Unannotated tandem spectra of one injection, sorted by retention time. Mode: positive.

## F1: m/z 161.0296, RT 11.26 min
LARGE [>25%]: 115.014,127.034,129.030
MEDIUM [5-25%]: 96.938,113.019,114.949,119.016,132.958,133.025,146.971,147.016,147.041,159.013
SMALL [<5%]: 97.004

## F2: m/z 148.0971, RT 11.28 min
LARGE [>25%]: 84.960
MEDIUM [5-25%]: 102.970
SMALL [<5%]: 120.981

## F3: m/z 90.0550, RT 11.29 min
LARGE [>25%]: 72.081,90.055

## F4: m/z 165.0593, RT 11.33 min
LARGE [>25%]: 84.960
MEDIUM [5-25%]: 102.970,104.948,106.964,116.986,120.020,121.016,134.996
SMALL [<5%]: 120.981

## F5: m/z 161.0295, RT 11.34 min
LARGE [>25%]: 115.015,127.035,129.030
MEDIUM [5-25%]: 96.938,113.019,114.948,119.016,132.959,133.025,146.972,147.016,147.041,159.013
SMALL [<5%]: 119.951

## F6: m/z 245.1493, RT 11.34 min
LARGE [>25%]: 183.912,245.148
MEDIUM [5-25%]: 165.900,199.946,213.958,217.951,231.972

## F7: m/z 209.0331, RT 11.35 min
LARGE [>25%]: 84.960
MEDIUM [5-25%]: 102.970,144.990,162.997
SMALL [<5%]: 98.987,177.008

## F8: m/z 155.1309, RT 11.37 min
LARGE [>25%]: 113.019,141.013
MEDIUM [5-25%]: 60.081,95.008,99.003,106.943,108.959,123.003,127.034

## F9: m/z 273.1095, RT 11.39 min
LARGE [>25%]: 84.960,183.912,202.911,220.923,258.897
MEDIUM [5-25%]: 90.977,164.121,182.940,186.939,200.917,201.924,218.873,218.927,226.948,227.935,227.978,230.905,241.077,245.987,259.079,259.901

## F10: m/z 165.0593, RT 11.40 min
LARGE [>25%]: 84.960
MEDIUM [5-25%]: 102.970,104.948,106.964,116.986,120.020,121.016,134.996
SMALL [<5%]: 120.981

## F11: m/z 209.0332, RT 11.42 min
LARGE [>25%]: 84.960,162.996
MEDIUM [5-25%]: 102.970,144.990,177.008
SMALL [<5%]: 98.987,120.981

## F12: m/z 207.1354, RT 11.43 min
LARGE [>25%]: 84.960,98.959,142.949,146.968,160.961,178.956,192.968,207.137
MEDIUM [5-25%]: 99.960,102.970,128.956,146.995,147.969,161.012,161.960,163.977,164.978,165.007,174.975,175.027,177.955,193.973

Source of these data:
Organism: Mus musculus
Instrument: Q Exactive HF
Study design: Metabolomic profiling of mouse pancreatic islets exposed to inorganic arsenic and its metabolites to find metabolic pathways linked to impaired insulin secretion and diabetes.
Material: pancreatic islets
Title: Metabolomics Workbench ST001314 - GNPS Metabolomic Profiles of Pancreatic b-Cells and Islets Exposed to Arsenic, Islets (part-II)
